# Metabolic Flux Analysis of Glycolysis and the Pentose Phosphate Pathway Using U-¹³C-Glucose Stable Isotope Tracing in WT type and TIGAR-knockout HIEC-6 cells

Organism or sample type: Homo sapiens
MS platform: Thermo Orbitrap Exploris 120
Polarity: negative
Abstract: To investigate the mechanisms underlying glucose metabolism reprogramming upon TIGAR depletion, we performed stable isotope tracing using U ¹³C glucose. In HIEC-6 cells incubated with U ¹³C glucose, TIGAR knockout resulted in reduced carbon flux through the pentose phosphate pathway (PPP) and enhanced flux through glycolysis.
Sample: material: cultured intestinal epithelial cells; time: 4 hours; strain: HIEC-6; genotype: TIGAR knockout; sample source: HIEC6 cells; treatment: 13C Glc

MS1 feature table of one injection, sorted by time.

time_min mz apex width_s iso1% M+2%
4.48 248.0533 2.0e5 2 - -
4.48 259.9849 1.9e5 1 - -
4.49 322.1133 8.4e5 5 - -
4.49 314.1102 8.4e5 1 - -
4.49 253.0864 2.7e5 3 - -
4.49 581.1040 2.3e5 1 - -
4.49 160.9355 1.5e6 3 - -
4.49 258.9870 2.7e5 2 - -
4.49 115.9207 1.3e6 1 - -
4.49 120.0316 3.1e5 18 - -
4.49 585.1492 2.8e5 4 - -
4.50 661.1709 3.6e5 2 - -
4.50 199.9863 3.1e5 4 - -
4.50 295.1023 2.6e5 3 - -
4.50 183.9869 2.4e5 2 - -
4.50 101.0720 1.4e6 3 7 -
4.50 243.9761 1.4e6 4 - -
4.50 146.0590 1.2e6 3 7 -
4.50 84.0455 1.2e6 3 - -
4.50 314.1102 1.2e6 2 - -
4.50 244.9739 1.2e6 4 - -
4.50 494.1174 9.2e5 2 31 -
4.50 348.0484 7.7e5 3 13 -
4.50 347.0506 7.7e5 3 12 50
4.50 99.9496 7.3e5 2 - -
4.50 985.3167 6.1e5 2 47 -
4.50 493.1198 5.5e5 2 - -
4.50 99.9258 5.2e5 10 - -
4.50 101.9338 4.3e5 2 - -
4.50 164.9762 4.0e5 2 - -
4.50 329.0871 3.6e5 2 - -
4.50 330.0242 3.3e5 3 - -
4.50 237.0914 3.1e5 1 - -
4.50 132.9235 2.9e5 2 - -
4.50 200.9973 2.9e5 3 - -
4.50 830.2210 2.5e5 2 63 -
4.50 98.9391 2.2e5 2 - -
4.50 253.9874 2.2e5 2 - -
4.50 72.0091 2.0e5 4 - -
4.50 107.0251 1.8e5 2 - -
4.51 203.0866 1.8e6 3 - -
4.51 817.2662 1.4e6 2 29 10
4.51 563.1671 1.3e6 3 24 -
4.51 201.0710 8.0e5 5 24 -
4.51 125.0357 7.1e5 3 - -
4.51 899.2689 5.0e5 2 37 -
4.51 335.0950 3.4e5 4 - -
4.51 99.0564 3.1e5 3 - -
4.51 662.1689 3.0e5 2 65 -
4.51 829.2219 2.4e5 2 - -
4.51 743.1737 2.2e5 2 - -
4.51 116.9209 2.1e5 4 - -
4.51 707.1736 2.1e5 2 - -
4.51 516.0996 2.0e5 3 - -
4.51 395.1160 1.1e6 4 15 -
4.51 245.9715 5.2e5 5 - -
4.51 82.0298 3.6e5 3 - -
4.51 98.0248 2.7e5 4 - -
4.51 665.1891 1.8e5 2 - -
4.51 684.1506 1.8e5 2 - -
4.52 731.2184 9.3e5 3 30 -
4.52 261.0027 3.5e5 5 - -
4.52 503.1459 2.4e5 3 - -
4.52 539.1227 1.9e5 2 - -
4.52 645.1701 5.5e5 4 - -
4.52 262.0005 5.3e5 4 - -
4.52 813.2211 4.5e5 4 29 -
4.52 130.0873 3.0e5 1 - -
4.52 671.1967 1.8e5 3 - -
4.53 128.0546 1.5e6 1 - -
4.53 477.1190 6.3e5 5 19 -
4.53 727.1734 3.2e5 4 30 -
4.53 309.0681 3.1e5 6 - -
4.53 753.2000 1.9e5 3 - -
4.53 559.1221 4.1e5 5 25 -
4.53 499.1011 3.2e5 2 - -
4.53 417.0980 2.5e5 4 - -
4.53 809.1763 2.1e5 2 - -
4.54 641.1252 3.3e5 2 - -
4.54 581.1042 2.1e5 3 - -
4.54 723.1283 2.0e5 2 - -
4.54 159.9392 8.9e5 2 - -
4.54 118.0510 8.5e5 3 - -
4.54 331.0500 3.0e5 3 - -
4.54 98.9491 2.9e5 15 - -
4.54 663.1072 2.1e5 2 - -
4.54 142.9250 4.7e5 4 - -
4.54 249.0469 3.8e5 6 14 -
4.54 391.0710 3.5e5 4 16 -
4.55 114.9493 6.0e5 5 - -
4.55 413.0530 5.6e5 3 11 -
4.55 176.8952 4.7e5 2 - -
4.55 205.0175 2.3e5 6 - -
4.55 238.9128 5.0e5 4 - -
4.55 473.0741 3.0e5 3 - -
4.55 495.0561 3.0e5 3 - -
4.55 555.0771 2.8e5 3 15 -
4.55 273.8831 2.5e5 2 - -
4.55 161.9356 2.4e5 5 - -
4.55 577.0591 2.2e5 3 - -
4.55 508.0096 1.8e5 3 - -
4.56 114.9341 8.5e5 2 - -
4.56 236.9528 5.3e5 3 15 -
4.56 216.8538 2.5e5 8 - -
4.56 398.9819 1.9e5 4 - -
4.56 196.9943 1.9e5 4 - -
4.56 196.9045 1.8e5 2 - -
4.56 232.9247 1.7e5 3 - -
4.56 195.9058 1.6e6 2 10 -
4.56 272.8832 1.1e6 2 - -
4.56 159.9392 8.7e5 3 - -
4.56 154.9474 7.2e5 3 - -
4.56 192.9114 5.8e5 2 - -
4.56 172.9579 5.0e5 4 - -
4.56 176.8953 4.4e5 1 - -
4.56 316.9789 1.8e5 4 - -
4.57 305.0231 1.0e6 5 10 -
4.57 317.9768 4.1e5 7 - -
4.57 469.0292 3.7e5 4 14 -
4.57 196.9026 2.2e5 2 - -
4.57 387.0261 6.4e5 4 14 -
4.57 551.0325 2.5e5 4 20 -
4.57 633.0354 1.9e5 3 - -
4.57 656.9967 1.8e5 2 21 -
4.58 114.9341 7.9e5 2 - -
4.58 481.9828 4.6e5 4 - -
4.58 134.8947 3.8e5 4 - -
4.58 399.9797 3.4e5 5 - -
4.58 480.9851 2.9e5 3 - -
4.58 223.0200 7.2e5 6 9 -
4.59 160.9361 7.7e5 1 - -
4.59 171.0064 7.3e5 1 - -
4.59 399.0050 3.1e5 4 - -
4.59 481.0081 2.8e5 4 18 -
4.59 562.1259 2.6e5 4 - -
4.59 563.0111 2.6e5 2 - -
4.59 597.0616 1.7e5 3 - -
4.60 167.0438 7.2e5 2 - -
4.60 131.0462 5.5e5 1 - -
4.60 293.1757 2.1e5 5 - -
4.60 286.1021 1.4e6 3 11 -
4.60 74.0247 1.4e6 2 - -
4.60 234.9990 3.5e5 4 - -
4.60 130.0874 2.9e5 15 - -
4.60 492.0787 2.2e5 3 - -
4.60 324.0830 1.9e5 3 - -
4.61 402.1646 1.5e6 2 15 -
4.61 398.1197 1.4e6 3 15 -
4.61 201.0710 5.8e5 5 - -
4.61 480.1228 4.9e5 3 - -
4.61 257.0431 3.1e5 2 - -
4.61 319.0912 3.0e5 2 - -
4.61 197.0220 2.8e5 3 - -
4.61 253.0094 2.6e5 3 - -
4.61 819.2294 2.4e5 3 35 -
4.61 292.0722 2.3e5 3 - -
4.61 656.1078 2.3e5 3 28 -
4.61 374.0313 2.1e5 3 - -
4.61 994.3279 2.0e5 2 44 -
4.61 573.2195 1.3e6 2 21 6
4.61 195.0510 1.1e6 4 - -
4.61 78.9590 6.3e5 3 - -
4.61 375.1538 5.0e5 2 16 -
4.61 168.0431 5.0e5 2 - -
4.61 175.0724 4.2e5 2 - -
4.61 259.0910 3.1e5 2 11 -
4.61 243.0769 2.7e5 2 - -
4.61 253.1445 2.6e5 5 - -
4.61 283.2643 2.5e5 50 - -
4.61 574.1048 2.1e5 2 - -
4.61 359.0185 1.8e5 3 - -
4.62 171.0064 9.4e5 2 5 -
4.62 152.9958 9.2e5 3 - -
4.62 655.2226 8.4e5 2 22 -
4.62 737.2259 6.8e5 2 30 -
4.62 209.1547 6.1e5 3 16 -
4.62 271.0009 6.0e5 31 - -
4.62 319.1268 5.8e5 3 11 -
4.62 830.3223 4.6e5 2 32 -
4.62 299.0969 4.0e5 2 - -
4.62 912.3253 3.8e5 2 31 -
4.62 433.0552 2.5e5 3 - -
4.62 299.1019 2.3e5 3 - -
4.62 677.2043 1.9e5 2 22 -
4.62 378.1518 1.5e6 3 16 -
4.62 131.0462 1.3e6 2 5 -
4.62 113.0357 4.5e5 2 - -
4.62 428.1092 3.0e5 2 - -
4.62 388.1489 2.9e5 2 - -
4.62 228.0642 2.3e5 2 - -
4.62 595.2014 2.1e5 3 - -
4.62 170.0572 2.0e5 4 - -
4.63 168.9894 5.1e5 5 - -
4.63 186.0383 3.6e5 1 - -
4.63 114.0197 1.9e5 3 - -
4.63 245.0755 1.8e6 2 8 -
4.63 165.0404 2.0e5 4 - -
4.63 258.0707 1.4e6 3 10 -
4.63 72.0091 5.7e5 2 - -
4.63 144.0278 3.5e5 4 - -
